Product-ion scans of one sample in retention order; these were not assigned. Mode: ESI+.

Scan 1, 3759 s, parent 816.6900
124.9996   71
184.0730   999
185.0767   233
186.0774   112

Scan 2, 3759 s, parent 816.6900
184.0696   958
185.0385   255
186.0529   146
532.5216   23
631.6359   999
756.7954   23
758.6855   21
773.6821   36
798.7860   299
799.6967   26

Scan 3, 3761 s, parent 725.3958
333.4021   242
340.0657   212
351.4030   999
707.3523   99
708.4178   486

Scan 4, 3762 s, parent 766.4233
482.5476   105
586.7412   276
625.7297   301
642.6703   128
707.5746   722
723.5804   999
730.5798   112
747.7871   127
748.7040   345
749.6378   473

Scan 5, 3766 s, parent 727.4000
333.3573   198
334.3499   237
340.0557   220
341.9930   181
351.3575   999
352.3674   722
353.3768   563
708.7819   140
709.4751   428
710.4249   724

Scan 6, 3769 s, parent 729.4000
339.3716   201
340.3579   188
342.0578   156
353.3766   487
364.3651   158
390.3388   999
391.3421   529
710.7682   270
711.6204   366
712.5413   297

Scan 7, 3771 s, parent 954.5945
392.2664   251
584.6721   317
585.6605   484
835.7032   218
836.8176   287
859.6302   298
869.6857   369
895.1898   216
936.1949   354
937.0385   999

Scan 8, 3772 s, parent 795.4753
184.0212   198
612.6930   175
654.7145   177
664.8253   62
671.7010   56
735.7684   125
736.6388   999
752.6793   259
777.6371   206
778.5062   322

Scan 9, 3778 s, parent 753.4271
364.3399   142
390.3320   310
391.3447   335
414.4533   142
628.7655   144
629.6625   218
694.6772   102
709.6233   945
710.6089   999
735.8279   289

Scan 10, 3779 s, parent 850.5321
457.4225   310
599.4536   200
667.6057   345
677.4932   528
709.7200   555
755.5294   468
763.4554   181
790.7421   334
791.7484   999
832.8257   305

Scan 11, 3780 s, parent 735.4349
184.0641   922
185.0317   78
322.0547   744
361.3659   398
379.4132   999
589.7621   34
637.6736   55
716.9309   175
718.2874   683
719.0048   32

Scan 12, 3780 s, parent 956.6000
184.0730   146
189.0469   46
252.2686   126
264.2681   999
282.2791   134
602.6231   43
616.6317   48
632.6387   65
678.6633   39
804.1910   46

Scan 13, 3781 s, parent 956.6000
264.2227   471
614.8102   999
616.7750   218
632.7300   950
794.7662   211
836.7668   118
893.9908   124
920.4932   141
937.9742   343
938.9021   397

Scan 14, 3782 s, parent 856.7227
184.0730   999
300.2908   37
629.5277   43
673.6290   168
676.6585   58
744.6436   38
769.4719   167
797.6094   45
838.8018   69
841.7543   36

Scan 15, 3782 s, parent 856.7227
184.1525   36
671.7377   37
676.8684   22
694.7344   999
744.7186   78
769.5402   70
796.6179   61
797.6730   161
798.7389   42
838.9468   169

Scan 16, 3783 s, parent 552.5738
253.2430   128
267.2662   133
268.2681   102
284.2859   120
285.2767   113
286.3046   128
296.3403   140
496.3377   325
534.6600   999
535.6023   382

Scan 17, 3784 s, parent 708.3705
184.0203   161
351.3836   100
609.6062   65
648.7131   83
650.8593   69
663.4668   818
672.7893   74
689.6794   194
690.7264   999
691.6497   137

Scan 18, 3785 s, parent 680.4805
619.7425   84
620.7393   107
622.7278   82
623.5964   55
624.5198   189
644.5732   104
645.6637   132
661.8220   303
662.7379   999
663.6339   205

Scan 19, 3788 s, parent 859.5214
183.9940   999
325.1663   285
429.2468   233
533.3400   176
547.4921   147
637.4015   270
674.7258   270
774.5820   155
781.5885   174
841.8854   375

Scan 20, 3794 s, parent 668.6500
264.2681   78
265.2701   72
282.2787   123
283.2634   188
300.2893   160
301.2928   153
311.2943   199
318.3003   68
632.6248   118
650.6353   999

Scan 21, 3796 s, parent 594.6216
309.3263   45
310.3091   168
311.3134   176
324.3618   9
327.3366   74
328.3398   87
338.3412   9
386.3413   16
576.6061   32
594.6207   999

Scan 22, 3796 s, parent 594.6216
309.3447   985
310.3375   999
311.2976   164
326.2489   45
327.3502   319
328.3661   252
386.3899   81
575.7179   55
576.6765   487
577.6774   96

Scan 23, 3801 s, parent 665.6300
309.2782   77
312.2964   80
496.2682   366
497.2713   430
552.3312   500
553.3339   999
608.3940   158
609.3960   751
648.5334   74
648.6167   84

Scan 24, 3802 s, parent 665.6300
352.4053   28
552.3910   58
553.4138   128
607.8130   34
608.5637   217
609.4465   999
630.6511   137
646.9811   98
647.7018   136
648.6558   146

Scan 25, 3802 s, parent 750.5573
340.0233   131
371.0450   122
373.0682   137
627.6331   536
653.7166   79
695.6670   75
707.8220   88
708.6310   316
732.8370   75
734.2144   999

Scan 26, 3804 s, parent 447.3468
85.0654   187
99.0672   166
141.0419   621
148.9594   60
288.3424   112
289.1474   999
307.1360   322
429.4318   68
431.0598   48

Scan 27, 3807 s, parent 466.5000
298.2911   999
300.3183   162
356.3910   113
406.3921   106
430.3260   103
447.5209   102
448.4868   940
449.3878   304

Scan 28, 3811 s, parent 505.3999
123.0744   80
151.0926   121
193.2456   90
221.1610   65
283.2040   59
421.4879   88
431.5015   66
469.4909   133
487.5348   999
488.5074   199

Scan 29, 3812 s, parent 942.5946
325.1797   293
356.1990   343
379.2468   275
457.3933   502
483.4313   377
561.3766   549
691.4655   658
769.5896   999
923.9153   439
924.9465   635

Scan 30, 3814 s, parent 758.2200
149.0447   440
184.0731   999
221.0841   297
281.0508   522
299.0613   940
341.0171   283
355.0697   456
359.0280   601
415.0360   535
429.0884   275

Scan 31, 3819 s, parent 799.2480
184.1038   999
185.0796   73
547.5557   53
658.5989   331
736.9058   65
739.7369   458
740.8011   327
741.7191   110
780.9178   304
781.8573   296

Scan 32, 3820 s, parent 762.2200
184.0700   999
281.0822   431
282.0630   316
283.0757   485
284.0867   178
431.1438   325
433.1248   170
505.1985   505
506.1996   346
507.1685   501

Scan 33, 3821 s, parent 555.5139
145.0405   45
173.0723   291
201.1037   999
202.0782   82
217.1330   37
219.1293   90
243.1996   36
536.7101   69
537.5909   204
538.5850   126

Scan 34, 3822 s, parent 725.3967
333.3997   201
339.9512   259
351.3224   999
666.6628   45
669.6285   23
681.6058   44
707.5608   144
708.4600   441

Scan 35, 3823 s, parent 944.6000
356.1559   633
459.4180   229
562.5059   231
693.5756   370
770.5618   314
771.5469   600
859.6487   304
925.9843   538
926.9363   999
927.8458   243

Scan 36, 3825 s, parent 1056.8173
441.2930   139
463.2961   583
719.6995   167
801.6089   525
971.7784   159
996.9834   280
998.1793   192
1020.4899   134
1039.0753   999
1039.9319   155

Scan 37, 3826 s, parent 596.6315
300.3101   216
310.3554   100
311.3454   96
312.3465   67
328.3756   271
356.3860   146
550.6786   72
577.7475   416
578.7073   999
579.7376   183

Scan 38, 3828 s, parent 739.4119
340.0118   139
365.3397   824
370.4240   999
608.8660   21
720.7406   41
722.2759   438

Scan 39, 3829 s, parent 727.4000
333.3050   191
339.9527   183
351.3472   723
352.3275   413
353.3597   475
364.2664   273
667.6471   229
708.6769   615
709.7251   999
710.4917   449

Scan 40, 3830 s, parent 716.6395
283.2302   777
283.8394   44
311.3078   999
575.6812   30
697.8282   32
698.9768   97
699.6896   195

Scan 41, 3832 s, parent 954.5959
325.2295   511
429.3282   367
561.3987   786
573.4766   382
703.5063   499
781.5190   999
853.9419   400
859.6575   537
869.6890   376
936.9248   681

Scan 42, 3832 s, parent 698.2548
149.0447   619
167.0552   204
221.0841   999
225.0426   921
239.0947   700
281.0507   324
295.1028   427
299.0613   551
355.0696   120
369.1214   200

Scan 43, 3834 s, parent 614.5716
313.2969   64
341.3203   85
357.1362   57
371.4523   81
399.4679   67
483.5914   999
579.6582   134
595.7444   127
596.6929   173
597.5681   159

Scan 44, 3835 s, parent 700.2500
149.0446   738
167.0551   265
221.0840   999
223.0806   318
225.0425   939
227.0390   305
239.0946   660
281.0507   255
295.1028   371
299.0612   446

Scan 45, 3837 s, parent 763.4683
184.0369   99
322.0060   256
323.0529   89
389.4384   188
390.4385   390
407.4771   401
408.4424   999
640.6799   249
746.0385   93
747.3036   537

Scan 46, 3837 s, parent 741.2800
340.0956   219
468.5743   214
600.6409   253
609.8770   319
620.7136   193
683.8346   262
685.8042   229
722.8998   696
723.8438   999
724.6237   403

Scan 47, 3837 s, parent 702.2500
149.0447   974
221.0841   999
222.0845   423
223.0804   800
225.0426   947
226.0425   450
227.0391   794
239.0947   688
241.0912   538
301.0586   532

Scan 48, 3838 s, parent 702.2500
221.0674   362
222.0564   228
223.1023   393
295.0986   260
297.1100   449
364.3076   426
371.1364   530
372.1402   263
373.1273   253
685.1201   999

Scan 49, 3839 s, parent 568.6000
267.2680   222
268.2716   255
269.2745   49
282.2790   92
296.3305   57
300.2896   119
300.3259   40
312.3260   168
550.6064   18
568.6050   999

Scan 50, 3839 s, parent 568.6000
267.3263   728
268.3022   776
269.3148   97
282.3347   54
300.3650   380
312.3595   999
312.9613   73
549.7026   122
550.6676   272
551.6406   55

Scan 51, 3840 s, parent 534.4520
284.2884   179
464.6687   129
476.5101   107
478.5430   139
492.6629   112
498.4755   124
499.6664   333
515.5942   165
516.6118   999
517.5726   200

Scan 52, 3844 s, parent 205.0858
95.0851   48
133.0466   66
135.0621   72
145.1141   199
149.0528   999
163.1701   54
164.0520   147
187.1734   136
188.1587   101
193.1500   101

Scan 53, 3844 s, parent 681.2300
264.2680   168
265.2527   69
282.2787   318
300.2892   353
301.2932   47
318.2997   170
363.3618   53
644.6317   135
662.6434   999
663.6460   336

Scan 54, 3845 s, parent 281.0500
151.1785   164
166.0981   164
181.1352   203
206.0588   460
207.1794   708
221.2308   240
223.2010   198
245.2745   275
263.2592   999
264.2175   173

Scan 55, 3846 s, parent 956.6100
395.3319   387
561.5066   223
587.3385   228
665.4712   246
705.5142   435
783.5356   732
871.6926   358
896.9091   344
938.0571   769
938.9755   999

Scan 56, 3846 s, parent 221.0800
91.0575   622
207.0318   999

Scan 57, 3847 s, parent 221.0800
117.1207   278
137.0654   161
143.1340   425
145.1162   163
163.1268   185
165.1440   999
179.2119   458
185.2283   161
193.1936   672
205.0202   229

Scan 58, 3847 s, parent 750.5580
120.9659   162
164.0082   222
184.0730   999
185.0770   242
186.0773   113
441.2314   72
609.5206   75
626.5851   93
707.4963   182
732.5087   125

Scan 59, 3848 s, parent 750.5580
184.0848   181
390.2454   241
412.2711   113
609.5898   128
626.5837   453
690.6571   105
707.4932   999
731.8475   126
732.6857   678
733.6653   122

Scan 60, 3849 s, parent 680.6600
264.2682   194
265.2523   59
282.2788   321
300.2895   338
318.3000   173
363.3622   45
422.3978   23
644.6328   155
662.6443   999
680.6531   81

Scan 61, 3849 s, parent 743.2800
184.0724   59
239.0589   40
251.0461   41
253.0376   38
307.1083   276
363.1711   999
419.2337   126
441.2819   54
549.1315   36
651.5131   128

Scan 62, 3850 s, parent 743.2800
363.1918   563
419.2733   999
475.3169   745
602.6351   210
651.6733   409
683.6298   188
684.6636   147
687.5319   144
725.1541   311
725.8560   629

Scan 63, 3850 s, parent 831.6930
184.0447   999
646.7758   53
669.6984   35
771.8279   34
788.7518   28
813.8221   430
814.7830   31

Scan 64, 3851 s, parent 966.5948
282.2468   414
308.2648   335
311.2381   125
378.2540   169
406.2191   999
596.6684   265
881.8134   307
948.0106   309
948.9009   561
949.8367   290

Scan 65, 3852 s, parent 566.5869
239.2285   24
267.2802   999
268.1164   30
295.3167   34
300.3199   152
548.6658   69
549.5703   24

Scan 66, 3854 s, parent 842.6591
183.9942   999
185.0161   63
339.9826   105
428.0509   35
657.6446   690
762.5598   44
782.7720   47
783.7700   46
784.7776   71
824.8197   226

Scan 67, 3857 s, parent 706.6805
184.0730   999
264.2672   25
454.2234   24
580.3638   51

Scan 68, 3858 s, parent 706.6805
184.0355   617
565.6810   128
579.5079   203
580.5385   569
630.7664   413
646.6555   157
648.6779   703
687.9449   207
688.8119   999
689.7397   367

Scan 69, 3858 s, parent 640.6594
296.3307   248
352.3931   310
412.4141   217
468.4771   185
482.4921   193
566.5862   138
580.6015   156
594.6171   179
622.6559   217
640.6597   999

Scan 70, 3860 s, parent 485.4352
187.1386   146
356.4096   231
427.4657   78
466.6542   295
467.5509   999

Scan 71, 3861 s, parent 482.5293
170.2221   528
198.2485   230
230.2516   171
255.2501   118
268.2973   999
283.3012   225
301.3348   147
324.3455   400
340.3298   158
426.4191   191

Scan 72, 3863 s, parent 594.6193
267.2415   224
295.2661   292
309.3135   477
310.3080   999
311.2864   104
323.3291   140
327.3377   147
328.3259   367
576.6419   956
577.6018   101

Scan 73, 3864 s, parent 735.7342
184.0248   999
184.9948   213
594.6907   390
630.7479   292
648.6666   532
675.6077   221
699.6934   189
716.7826   198
717.6993   873
718.6444   528

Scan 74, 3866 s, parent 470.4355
338.3789   5
470.4348   999

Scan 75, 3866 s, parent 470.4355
338.4382   999
451.5840   763
452.4809   405
453.4099   484

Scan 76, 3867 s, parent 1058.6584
325.1850   145
448.2958   248
605.6287   137
803.3939   159
845.4430   148
984.4773   155
998.2228   135
999.0540   184
1040.0894   310
1041.0166   999

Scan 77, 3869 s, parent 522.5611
256.2731   228
284.3130   337
300.3531   222
464.5265   213
480.5490   107
504.6795   999

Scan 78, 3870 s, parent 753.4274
339.9919   175
361.3517   397
379.4101   999
391.3613   24
641.6092   25
697.6367   172
709.6698   36
734.6945   70
735.9156   186
736.5662   266

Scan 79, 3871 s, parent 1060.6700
590.3580   203
751.7347   229
975.6996   194
1000.2151   226
1001.0255   354
1003.0508   294
1003.9165   208
1042.2559   227
1043.0039   999
1043.9100   347

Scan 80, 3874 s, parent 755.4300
340.0394   84
341.0950   86
342.1053   219
361.3983   479
379.3977   999
380.4509   444
381.4570   578
624.8668   174
737.5385   147
738.5590   984

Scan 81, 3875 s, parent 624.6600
296.3322   39
312.3333   53
588.7623   109
605.8040   58
606.7405   999
607.7179   154

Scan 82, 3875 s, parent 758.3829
149.0446   39
184.0729   999
281.0500   49
299.0609   87
355.0698   33
359.0275   57
367.3200   204
395.3513   158
415.0360   39
758.3812   156

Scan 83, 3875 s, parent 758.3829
184.0365   675
281.0356   391
364.2620   703
367.3543   279
392.3105   999
395.4058   279
429.0862   278
503.1367   480
739.8088   209
740.7556   518

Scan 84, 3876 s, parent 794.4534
264.2847   113
368.4029   114
611.6931   105
614.7201   146
653.7136   282
670.7678   355
735.6699   999
736.6459   85
751.6622   370
776.7904   313

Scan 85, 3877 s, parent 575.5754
267.2390   137
281.2562   141
309.2892   189
323.3127   201
351.3677   155
365.3711   165
393.3618   149
407.4317   141
435.4435   140
557.6461   999

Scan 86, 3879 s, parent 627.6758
132.1381   198
496.5447   999
627.6774   54

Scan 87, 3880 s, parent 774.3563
184.0333   999
184.9217   87
632.6945   121
633.6992   210
699.8806   28
713.7761   53
714.7998   34
731.6611   32
755.7883   192
756.8826   155

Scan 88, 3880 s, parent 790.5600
184.0398   217
185.1368   47
311.3190   160
312.3153   149
313.3080   30
605.6416   999
606.4950   28
666.7483   27
772.8759   51
773.6971   25

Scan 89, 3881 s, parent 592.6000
295.2882   102
309.3027   76
426.4718   75
534.5121   67
556.6576   58
557.6678   75
564.6725   999
565.6664   168
574.6141   787
575.6795   542

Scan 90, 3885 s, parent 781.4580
390.2816   398
391.3689   442
656.7860   149
721.5834   587
722.6263   656
737.6587   999
738.6890   684
762.7308   288
763.6843   760
764.6077   173

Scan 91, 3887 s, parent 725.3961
333.3673   78
339.9778   56
351.3614   271
613.5120   102
666.5981   57
669.5824   999
681.5760   59
706.8274   81
707.8356   151
708.4871   118

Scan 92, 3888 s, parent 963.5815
325.1853   507
339.3124   241
429.2756   294
496.5853   999
533.3705   307
637.5388   163
651.3597   187
885.6112   294
944.9891   198
945.8685   402

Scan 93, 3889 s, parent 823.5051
106.8852   54
146.9816   293
184.0731   999
185.0779   71
212.9118   42
280.9489   42
496.7206   43
640.5979   557
764.5821   58
796.3652   42

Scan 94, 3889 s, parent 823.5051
184.1156   42
640.8386   74
682.8730   23
763.8563   56
764.7278   999
765.6375   21
780.6655   46
805.2498   66
805.9977   214
806.6289   272

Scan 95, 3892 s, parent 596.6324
268.3208   214
272.2935   227
296.3436   326
300.3336   562
324.4032   264
328.3805   836
356.4134   610
577.7291   192
578.7246   999
579.6644   239

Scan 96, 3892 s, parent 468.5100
212.2104   179
240.2509   68
268.2619   93
300.3380   66
310.3413   176
338.3907   757
352.3737   76
408.4708   207
450.5237   999
451.4780   458

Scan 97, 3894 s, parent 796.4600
183.9781   295
655.6910   496
672.8094   96
737.6205   999
740.5847   83
747.5466   89
753.7085   164
763.7113   322
778.7043   308
779.7284   144

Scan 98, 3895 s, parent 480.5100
269.3177   330
297.3597   358
461.5445   386
462.4438   999

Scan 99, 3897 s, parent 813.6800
184.0817   999
185.1033   26
208.0063   34
606.6744   31
726.5964   36
754.6859   55
762.5267   30
795.7461   334
796.6713   23

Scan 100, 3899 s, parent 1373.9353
576.9182   470
631.5151   322
824.6537   484
851.9702   999
889.9429   342
1285.2251   479
1314.2740   614
1355.4127   363
1356.3723   710
1357.2677   459

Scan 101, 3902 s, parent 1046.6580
325.2209   350
353.3114   239
429.2111   258
483.3559   215
496.5948   490
550.6499   999
561.4146   433
587.3564   371
795.6045   440
873.5820   604

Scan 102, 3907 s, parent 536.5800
281.0692   207
284.3540   27
438.4962   33
501.6639   35
503.1703   344
504.1721   31
519.0500   999
519.8816   163

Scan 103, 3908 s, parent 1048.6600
497.6880   170
551.7979   116
552.7153   999
553.7795   237
796.5936   53
797.6338   56
874.8594   60
875.6835   129
1030.0663   49
1030.9861   112

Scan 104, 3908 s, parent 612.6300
254.2664   73
264.2731   83
283.2864   93
355.0780   549
356.1153   535
357.1066   999
358.0913   210
579.1451   103
594.5531   570
595.4841   188

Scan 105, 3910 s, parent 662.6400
104.8860   336
123.1167   999
257.1057   295
264.2663   652
278.2225   323
346.0669   369
412.3368   338
434.2300   411
454.7450   332

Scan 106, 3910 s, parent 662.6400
326.3507   24
551.4628   161
602.5679   23
607.4386   894
608.3053   30
626.6453   27
644.7238   999
645.6495   116

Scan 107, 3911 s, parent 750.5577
95.0852   82
120.9663   169
164.0081   347
184.0728   999
185.0764   214
361.2763   81
441.2331   73
587.5381   65
609.5176   64
707.4954   234

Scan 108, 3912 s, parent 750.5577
184.0097   129
390.3822   145
609.7233   123
626.6659   208
705.6689   191
707.5983   999
715.6765   116
731.8168   163
732.7343   505
733.6893   116

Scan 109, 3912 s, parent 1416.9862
547.6351   241
825.5276   552
843.5753   903
853.5192   654
867.6331   51
871.5344   999
1199.1334   60
1223.8680   60
1357.2561   76
1400.1653   142

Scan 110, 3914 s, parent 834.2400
149.0446   608
221.0839   519
225.0423   285
239.0944   329
281.0504   289
285.0088   338
299.0610   602
355.0693   999
356.0692   513
357.0666   675

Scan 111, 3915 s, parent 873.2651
183.9912   248
687.7175   231
688.7596   436
785.7849   222
788.7327   236
812.9482   360
813.9440   324
837.9758   184
854.8478   999
855.9678   727

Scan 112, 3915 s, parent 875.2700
184.1078   222
601.5692   273
690.7979   344
757.5344   179
790.5676   269
815.2415   239
815.9182   244
816.8640   162
857.0616   999
858.0101   744

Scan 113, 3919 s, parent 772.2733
149.0445   629
167.0551   199
184.0729   559
221.0839   999
225.0425   848
239.0945   679
281.0506   285
295.1025   340
299.0610   483
369.1211   160

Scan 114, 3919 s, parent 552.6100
296.3327   391
300.3643   999
496.3685   229
534.6808   995
535.6066   553

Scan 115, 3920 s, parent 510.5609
254.2753   844
268.2729   328
282.3236   350
296.3276   999
300.3139   404
314.3139   608
356.3964   358
491.6575   205
493.5233   545

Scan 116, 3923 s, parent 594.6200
239.2476   98
267.3012   206
295.3230   179
309.3796   148
310.3772   249
326.4031   69
328.3860   100
354.4241   61
576.7359   999
577.6744   187

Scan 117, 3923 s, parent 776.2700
221.1070   692
222.0344   387
223.0779   601
295.1144   413
296.1148   383
297.1522   669
371.1933   856
372.1967   385
757.8300   416
759.1473   999

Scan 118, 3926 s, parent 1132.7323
478.3600   183
527.3047   237
528.1671   192
546.2091   999
628.7118   211
707.6924   195
798.7921   227
1074.0292   339
1114.4397   197
1115.1252   541

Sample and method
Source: Homo sapiens
Mass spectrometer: LTQ Orbitrap Velos
Run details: extract: MPLEx chloroform/methanol, lipid phase; material: primary human airway epithelial cells; time: 48 h; method: lipidomics, positive mode, LC-MS/MS, LTQ Orbitrap Velos; treatment: mock infection
Project: Primary human airway epithelial cells lipidome response to an icMERS coronavirus
